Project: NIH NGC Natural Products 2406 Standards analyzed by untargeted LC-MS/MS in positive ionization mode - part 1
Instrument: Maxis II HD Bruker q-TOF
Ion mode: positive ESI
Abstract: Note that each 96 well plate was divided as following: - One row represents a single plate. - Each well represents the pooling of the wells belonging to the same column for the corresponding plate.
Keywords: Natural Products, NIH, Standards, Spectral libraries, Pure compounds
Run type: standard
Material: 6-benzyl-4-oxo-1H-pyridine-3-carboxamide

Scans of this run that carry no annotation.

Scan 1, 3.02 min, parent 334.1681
135.082|1.00
105.035|0.85
256.135|0.48
105.072|0.44
135.046|0.21
103.055|0.19
136.085|0.14
152.991|0.08
120.057|0.07
133.957|0.04

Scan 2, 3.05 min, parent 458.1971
209.118|1.00
210.122|0.38
181.085|0.25
194.095|0.24
178.102|0.20
151.077|0.14
179.070|0.11
147.044|0.11
162.068|0.10
211.123|0.10

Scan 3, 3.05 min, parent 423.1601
209.118|1.00
178.098|0.42
181.086|0.31
166.066|0.22
194.101|0.15
91.055|0.13
179.074|0.13
147.079|0.12
163.079|0.12
153.056|0.12

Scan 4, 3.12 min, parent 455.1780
209.119|1.00
181.088|0.23
194.093|0.19
178.099|0.18
168.079|0.15
163.078|0.09
179.110|0.08
397.170|0.08
179.073|0.08
151.042|0.06

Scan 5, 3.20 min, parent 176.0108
95.010|1.00
104.015|0.47
86.004|0.45
116.006|0.33
146.011|0.12
107.002|0.12
86.994|0.09
76.998|0.08
96.004|0.08
125.013|0.07

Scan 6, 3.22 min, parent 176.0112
95.010|1.00
116.009|0.28
104.015|0.18
86.005|0.18
146.009|0.16
86.992|0.12
96.006|0.11
77.000|0.05
137.002|0.04
98.110|0.03

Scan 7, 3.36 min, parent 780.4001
165.056|1.00
339.160|0.46
371.186|0.35
179.071|0.27
187.112|0.18
357.169|0.14
205.122|0.12
340.162|0.11
166.059|0.11
392.211|0.10

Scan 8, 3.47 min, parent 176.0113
95.010|1.00
116.007|0.53
86.005|0.40
104.016|0.30
125.011|0.16
77.002|0.15
146.008|0.15
86.996|0.10
72.991|0.07
107.001|0.05

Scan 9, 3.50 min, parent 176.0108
95.010|1.00
86.005|0.51
104.015|0.34
116.005|0.14
125.012|0.08
77.000|0.07
107.002|0.06
96.002|0.06
99.010|0.05
105.008|0.04

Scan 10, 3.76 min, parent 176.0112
95.010|1.00
104.015|0.45
116.006|0.41
86.005|0.31
86.993|0.20
94.982|0.13
125.012|0.13
137.000|0.12
95.998|0.10
87.989|0.09

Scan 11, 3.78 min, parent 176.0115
95.009|1.00
86.004|0.63
104.016|0.37
125.011|0.30
116.008|0.30
146.008|0.22
86.994|0.18
102.963|0.08
118.001|0.06
77.989|0.06

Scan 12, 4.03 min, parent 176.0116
95.010|1.00
86.005|0.80
116.006|0.68
86.994|0.31
77.000|0.30
104.013|0.25
96.006|0.16
97.001|0.12
87.999|0.10
108.996|0.10
